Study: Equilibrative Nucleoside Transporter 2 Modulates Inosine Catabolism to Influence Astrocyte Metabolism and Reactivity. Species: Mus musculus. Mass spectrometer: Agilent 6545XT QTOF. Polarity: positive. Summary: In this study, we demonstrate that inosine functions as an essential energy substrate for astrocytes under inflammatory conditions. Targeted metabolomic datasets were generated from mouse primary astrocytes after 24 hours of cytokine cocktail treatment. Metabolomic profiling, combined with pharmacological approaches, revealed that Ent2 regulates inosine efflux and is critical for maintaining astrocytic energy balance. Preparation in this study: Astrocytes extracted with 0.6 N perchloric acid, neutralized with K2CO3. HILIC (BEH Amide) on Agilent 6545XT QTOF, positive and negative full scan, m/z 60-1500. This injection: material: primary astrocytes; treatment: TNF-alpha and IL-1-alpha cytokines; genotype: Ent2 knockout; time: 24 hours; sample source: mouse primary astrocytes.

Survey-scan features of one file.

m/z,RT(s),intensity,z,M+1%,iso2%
213.104,82,4.2e2,-,-,-
313.186,82,4.2e2,-,-,-
146.081,82,4.1e2,-,-,-
123.117,82,3.9e2,-,-,-
531.818,82,3.9e2,-,-,-
154.123,82,2.6e2,-,-,-
97.065,82,1.2e3,-,-,-
496.303,82,7.3e2,2,57,-
760.459,82,6.9e2,2,52,-
616.384,82,6.4e2,3,78,-
144.065,82,6.4e2,-,-,-
209.154,82,6.2e2,-,-,-
587.034,82,5.5e2,3,109,-
269.159,82,5.1e2,-,-,-
109.064,82,5.1e2,-,-,-
228.193,82,5.0e2,-,-,-
282.146,82,4.3e2,-,-,-
213.032,82,3.8e2,-,-,-
227.165,83,1.4e3,-,-,-
208.170,83,1.1e3,-,-,-
124.076,83,7.0e2,-,-,-
163.148,83,6.9e2,-,-,-
132.065,83,6.9e2,-,-,-
572.358,83,5.7e2,3,85,-
180.175,83,5.6e2,-,-,-
206.102,83,5.6e2,-,-,-
660.411,83,5.5e2,3,93,-
631.060,83,5.3e2,3,91,-
181.159,83,5.0e2,-,-,-
83.085,83,4.3e2,-,-,-
557.683,83,4.2e2,-,-,-
166.086,83,3.2e2,-,-,-
689.761,83,3.2e2,-,-,-
203.139,83,8.2e2,-,-,-
601.709,83,6.8e2,3,78,-
645.735,83,4.9e2,3,123,-
112.089,83,4.2e2,-,-,-
247.115,83,4.0e2,-,-,-
675.086,83,3.8e2,3,109,-
172.132,83,3.8e2,-,-,-
136.039,83,3.8e2,-,-,-
449.358,83,3.3e2,-,-,-
103.086,84,1.1e3,-,-,-
225.133,84,7.3e2,-,-,-
782.472,84,3.8e2,1,72,-
116.071,84,3.2e2,-,-,-
399.347,84,7.1e2,-,-,-
193.122,84,3.2e2,-,-,-
122.081,85,1.3e3,-,-,-
183.102,85,4.7e2,-,-,-
413.265,85,3.1e2,-,-,-
288.217,85,5.1e2,-,-,-
195.100,85,4.2e2,-,-,-
276.977,85,3.5e2,-,-,-
174.044,86,6.0e2,-,-,-
255.091,86,4.0e2,-,-,-
118.122,86,4.0e2,-,-,-
107.049,86,3.0e2,-,-,-
170.119,86,2.8e2,-,-,-
102.012,86,1.3e3,-,-,-
74.060,86,1.1e3,-,-,-
104.071,86,1.0e3,-,-,-
191.071,86,1.0e3,-,-,-
131.038,86,4.3e2,-,-,-
211.132,86,3.4e2,-,-,-
447.344,86,3.2e2,-,-,-
141.065,86,2.9e2,-,-,-
316.989,87,7.4e2,-,-,-
404.088,87,5.7e2,-,-,-
421.328,87,5.7e2,-,-,-
111.081,87,6.4e2,-,-,-
308.140,87,5.1e2,-,-,-
88.076,87,4.1e2,-,-,-
84.974,87,3.3e2,-,-,-
81.913,87,2.6e2,-,-,-
122.071,88,1.5e3,-,-,-
212.165,88,1.4e3,-,-,-
128.070,88,1.2e3,-,-,-
283.950,88,1.0e3,-,-,-
252.157,88,8.2e2,-,-,-
383.989,88,6.2e2,-,-,-
391.284,88,4.5e2,-,-,-
425.362,88,4.4e2,-,-,-
336.975,88,4.1e2,-,-,-
461.134,88,3.6e2,-,-,-
180.102,88,2.8e2,-,-,-
137.070,88,2.4e2,-,-,-
100.076,88,1.5e3,-,-,-
134.082,88,1.3e3,-,-,-
111.044,88,7.2e2,-,-,-
112.076,88,5.6e2,-,-,-
139.051,88,5.6e2,-,-,-
83.085,88,3.6e2,-,-,-
85.910,89,4.1e2,-,-,-
263.013,89,6.0e2,-,-,-
169.133,89,2.6e2,-,-,-
217.104,90,2.9e2,-,-,-
150.112,91,1.5e3,-,-,-
241.031,91,5.6e2,-,-,-
322.950,91,3.4e2,-,-,-
300.968,91,1.4e3,-,-,-
129.023,91,1.2e3,-,-,-
134.007,92,7.3e2,-,-,-
306.977,92,4.3e2,-,-,-
143.030,93,4.9e2,-,-,-
159.007,94,4.8e2,-,-,-
213.032,96,4.8e2,-,-,-
112.095,96,3.6e2,-,-,-
56.049,96,3.0e2,-,-,-
151.058,97,3.6e2,-,-,-
98.060,98,5.3e2,-,-,-
127.059,98,2.7e2,-,-,-
99.055,98,4.5e2,-,-,-
198.149,99,3.8e2,-,-,-
168.065,99,9.6e2,-,-,-
200.095,100,1.5e3,-,-,-
130.086,100,5.8e2,-,-,-
229.101,100,2.8e2,-,-,-
82.029,100,3.5e2,-,-,-
317.201,100,2.9e2,-,-,-
127.086,101,3.5e2,-,-,-
83.050,101,2.7e2,-,-,-
79.054,101,5.3e2,-,-,-
200.037,102,9.5e2,-,-,-
312.976,102,3.4e2,-,-,-
166.086,102,2.6e2,-,-,-
250.891,103,4.0e2,-,-,-
134.060,103,2.8e2,-,-,-
120.039,103,1.4e3,-,-,-
160.901,103,8.5e2,-,-,-
101.060,103,5.2e2,-,-,-
81.070,104,8.1e2,-,-,-
183.102,104,4.4e2,-,-,-
109.101,104,5.1e2,-,-,-
181.123,105,2.7e2,-,-,-
196.082,106,1.2e3,-,-,-
103.955,106,1.1e3,-,-,-
124.076,106,8.4e2,-,-,-
124.025,106,4.9e2,-,-,-
150.112,106,1.6e3,-,-,-
98.975,106,1.5e3,-,-,-
448.011,106,1.2e3,-,-,-
223.977,106,6.5e2,-,-,-
117.110,106,6.0e2,-,-,-
105.954,106,4.9e2,-,-,-
235.020,106,4.3e2,-,-,-
132.102,106,3.8e2,-,-,-
239.215,106,2.4e2,-,-,-
201.102,107,1.2e3,-,-,-
317.201,107,6.1e2,-,-,-
195.138,107,4.0e2,-,-,-
81.913,107,2.5e2,-,-,-
269.106,107,1.1e3,-,-,-
202.106,107,3.5e2,-,-,-
181.124,107,3.3e2,-,-,-
100.083,107,3.0e2,-,-,-
103.051,108,1.2e3,-,-,-
86.071,108,6.1e2,-,-,-
100.076,108,5.5e2,-,-,-
55.054,108,5.1e2,-,-,-
228.193,108,4.9e2,-,-,-
222.113,108,4.4e2,-,-,-
102.091,109,3.1e2,-,-,-
228.226,109,1.5e3,-,-,-
86.096,109,1.5e3,-,-,-
157.170,109,4.9e2,-,-,-
166.086,109,4.3e2,-,-,-
82.040,109,3.7e2,-,-,-
241.003,109,3.4e2,-,-,-
75.092,109,3.3e2,-,-,-
339.141,109,3.1e2,-,-,-
139.051,110,1.6e3,-,-,-
226.082,110,1.1e3,-,-,-
110.096,110,7.1e2,-,-,-
198.196,110,5.9e2,-,-,-
250.891,110,3.2e2,-,-,-
199.192,110,2.7e2,-,-,-
122.081,110,1.4e3,-,-,-
83.085,110,5.0e2,-,-,-
82.998,110,4.6e2,-,-,-
196.169,110,4.6e2,-,-,-
108.080,110,4.4e2,-,-,-
370.106,110,4.2e2,-,-,-
151.114,110,3.5e2,-,-,-
86.060,111,1.5e3,-,-,-
70.066,111,5.6e2,-,-,-
118.122,111,5.3e2,-,-,-
169.086,111,4.7e2,-,-,-
169.133,111,4.5e2,-,-,-
181.010,111,4.4e2,-,-,-
96.045,111,3.3e2,-,-,-
376.183,111,1.3e3,-,-,-
175.002,111,1.1e3,-,-,-
167.107,111,9.7e2,-,-,-
93.044,111,9.4e2,-,-,-
196.144,111,7.7e2,-,-,-
247.074,111,5.0e2,-,-,-
93.070,111,4.4e2,-,-,-
95.025,111,2.9e2,-,-,-
104.071,112,1.2e3,-,-,-
97.065,112,1.0e3,-,-,-
139.075,112,6.3e2,-,-,-
189.072,112,4.5e2,-,-,-
157.134,112,4.0e2,-,-,-
95.060,112,3.6e2,-,-,-
155.070,112,4.7e2,-,-,-
99.044,112,4.5e2,-,-,-
96.081,112,4.4e2,-,-,-
211.134,112,4.2e2,-,-,-
130.032,112,3.3e2,-,-,-
213.069,113,1.5e3,-,-,-
272.185,113,1.2e3,-,-,-
120.020,113,9.1e2,-,-,-
253.062,113,8.9e2,-,-,-
80.948,113,7.7e2,-,-,-
96.922,113,7.6e2,-,-,-
100.113,113,7.1e2,-,-,-
182.031,113,6.4e2,-,-,-
240.101,113,5.2e2,-,-,-
153.091,113,4.6e2,-,-,-
85.065,113,3.9e2,-,-,-
226.180,113,3.8e2,-,-,-
285.173,113,3.4e2,-,-,-
330.056,113,3.2e2,-,-,-
185.165,113,1.0e3,-,-,-
352.044,113,9.6e2,-,-,-
159.059,113,9.4e2,-,-,-
399.347,113,9.3e2,-,-,-
129.102,113,8.8e2,-,-,-
239.015,113,8.1e2,-,-,-
112.895,113,8.0e2,-,-,-
183.996,113,7.0e2,-,-,-
427.377,113,6.7e2,-,-,-
142.122,113,5.6e2,-,-,-
128.071,113,5.5e2,-,-,-
99.055,113,5.1e2,-,-,-
158.027,113,4.9e2,-,-,-
193.994,113,4.7e2,-,-,-
111.043,113,4.5e2,-,-,-
85.028,113,3.8e2,-,-,-
114.894,113,3.4e2,-,-,-
337.141,113,3.2e2,-,-,-
170.118,113,2.8e2,-,-,-
444.403,113,2.7e2,-,-,-
149.024,114,1.2e3,-,-,-
118.065,114,1.0e3,-,-,-
201.087,114,1.0e3,-,-,-
141.011,114,9.8e2,-,-,-
181.999,114,8.9e2,-,-,-
183.021,114,8.0e2,-,-,-
244.011,114,7.9e2,-,-,-
425.362,114,7.0e2,-,-,-
225.035,114,6.7e2,-,-,-
113.060,114,6.4e2,-,-,-
391.284,114,6.3e2,-,-,-
343.005,114,5.3e2,-,-,-
112.076,114,4.8e2,-,-,-
123.117,114,3.9e2,-,-,-
290.123,114,3.8e2,-,-,-
446.053,114,1.3e3,-,-,-
713.066,114,9.2e2,-,-,-
448.049,114,8.2e2,-,-,-
711.068,114,8.1e2,-,-,-
715.062,114,7.6e2,-,-,-
717.060,114,5.5e2,-,-,-
442.058,114,5.4e2,-,-,-
444.056,115,1.1e3,-,-,-
393.050,115,8.8e2,-,-,-
499.056,115,8.8e2,-,-,-
501.053,115,5.9e2,-,-,-
497.059,115,5.9e2,-,-,-
389.055,115,4.0e2,-,-,-
709.071,115,3.6e2,-,-,-
391.053,115,9.4e2,-,-,-
552.059,115,3.7e2,-,-,-
554.056,115,3.5e2,-,-,-
339.048,115,3.3e2,-,-,-
553.057,116,4.5e2,-,-,-
395.047,117,5.0e2,-,-,-
1192.089,119,5.0e2,-,-,-
1198.079,121,4.2e2,-,-,-
141.067,123,1.5e3,-,-,-
181.038,123,1.4e3,-,-,-
1194.086,123,5.6e2,-,-,-
124.041,124,1.2e3,-,-,-
90.061,124,1.1e3,-,-,-
1196.082,124,5.1e2,-,-,-
339.048,124,3.4e2,-,-,-
52.087,124,1.6e3,-,-,-
71.037,124,1.1e3,-,-,-
230.046,125,1.4e3,-,-,-
143.063,125,9.9e2,-,-,-
234.041,125,9.3e2,-,-,-
196.067,125,7.5e2,-,-,-
194.070,125,7.0e2,-,-,-
126.037,125,6.4e2,-,-,-
289.040,125,5.3e2,-,-,-
342.044,125,7.3e2,-,-,-
246.171,125,4.0e2,-,-,-
73.034,125,3.9e2,-,-,-
107.087,126,1.1e3,-,-,-
236.999,126,4.6e2,-,-,-
249.070,126,4.1e2,-,-,-
95.024,126,3.8e2,-,-,-
285.101,126,4.7e2,-,-,-
181.999,127,1.6e3,-,-,-
343.006,127,1.0e3,-,-,-
345.002,127,8.2e2,-,-,-
119.036,127,7.1e2,-,-,-
197.002,127,6.8e2,-,-,-
291.999,127,6.3e2,-,-,-
185.993,127,6.3e2,-,-,-
288.005,127,5.5e2,-,-,-
199.970,127,5.2e2,-,-,-
93.019,127,4.9e2,-,-,-
126.020,127,3.5e2,-,-,-
159.051,127,3.3e2,-,-,-
112.051,127,1.7e3,-,-,-
83.911,127,1.4e3,-,-,-
290.002,127,8.2e2,-,-,-
235.002,127,7.0e2,-,-,-
123.117,127,6.1e2,-,-,-
94.040,127,4.1e2,-,-,-
341.009,127,4.1e2,-,-,-
200.038,127,4.1e2,-,-,-
82.914,127,3.7e2,-,-,-
170.119,127,3.6e2,-,-,-
215.012,127,3.5e2,-,-,-
95.086,128,1.0e3,-,-,-
399.347,128,1.0e3,1,41,-
110.045,128,8.5e2,-,-,-
186.953,128,6.6e2,-,-,-
78.985,128,5.7e2,-,-,-
85.910,128,5.4e2,-,-,-
358.978,128,4.3e2,-,-,-
347.960,128,4.3e2,-,-,-
294.958,128,3.2e2,-,-,-
244.153,128,3.1e2,-,-,-
185.118,128,3.1e2,-,-,-
115.002,128,2.7e2,-,-,-
97.065,128,1.5e3,-,-,-
427.377,128,8.2e2,-,-,-
109.064,128,6.2e2,-,-,-
314.092,128,4.9e2,-,-,-
108.045,128,4.7e2,-,-,-
197.973,128,4.5e2,-,-,-
204.925,128,4.5e2,-,-,-
81.913,128,4.0e2,-,-,-
349.957,128,3.4e2,-,-,-
153.091,129,5.9e2,-,-,-
182.082,129,5.8e2,-,-,-
313.096,129,5.7e2,-,-,-
188.951,129,5.6e2,-,-,-
637.383,129,5.2e2,-,-,-
202.928,129,3.9e2,-,-,-
83.050,129,3.6e2,-,-,-
363.934,129,3.3e2,-,-,-
231.026,129,2.6e2,-,-,-
80.948,129,8.4e2,-,-,-
121.101,129,6.5e2,-,-,-
96.045,129,4.6e2,-,-,-
83.085,129,4.3e2,-,-,-
226.107,129,3.4e2,-,-,-
57.070,129,3.3e2,-,-,-
141.102,129,3.3e2,-,-,-
237.193,129,3.2e2,-,-,-
140.126,129,3.1e2,-,-,-
57.043,129,3.1e2,-,-,-
102.091,129,2.9e2,-,-,-
125.071,130,9.5e2,-,-,-
402.233,130,5.0e2,-,-,-
165.054,130,4.5e2,-,-,-
98.920,130,3.9e2,-,-,-
281.190,130,3.5e2,-,-,-
151.086,130,3.1e2,-,-,-
111.044,130,5.2e2,-,-,-
85.028,131,9.8e2,-,-,-
57.034,131,6.3e2,-,-,-
112.022,131,4.7e2,-,-,-
128.035,131,4.2e2,-,-,-
82.029,131,3.5e2,-,-,-
123.081,131,1.2e3,-,-,-
156.048,131,7.8e2,-,-,-
239.046,131,7.7e2,-,-,-
171.058,131,6.8e2,-,-,-
80.050,131,5.7e2,-,-,-
74.060,131,5.3e2,-,-,-
190.015,131,5.1e2,-,-,-
183.102,131,4.9e2,-,-,-
358.206,131,4.7e2,-,-,-
341.180,131,4.6e2,-,-,-
154.033,131,4.3e2,-,-,-
173.091,131,4.2e2,-,-,-
86.006,131,3.7e2,-,-,-
105.071,131,3.3e2,-,-,-
173.081,131,3.1e2,-,-,-
86.990,132,1.3e3,-,-,-
93.070,132,1.0e3,-,-,-
239.186,132,9.0e2,-,-,-
90.037,132,7.5e2,-,-,-
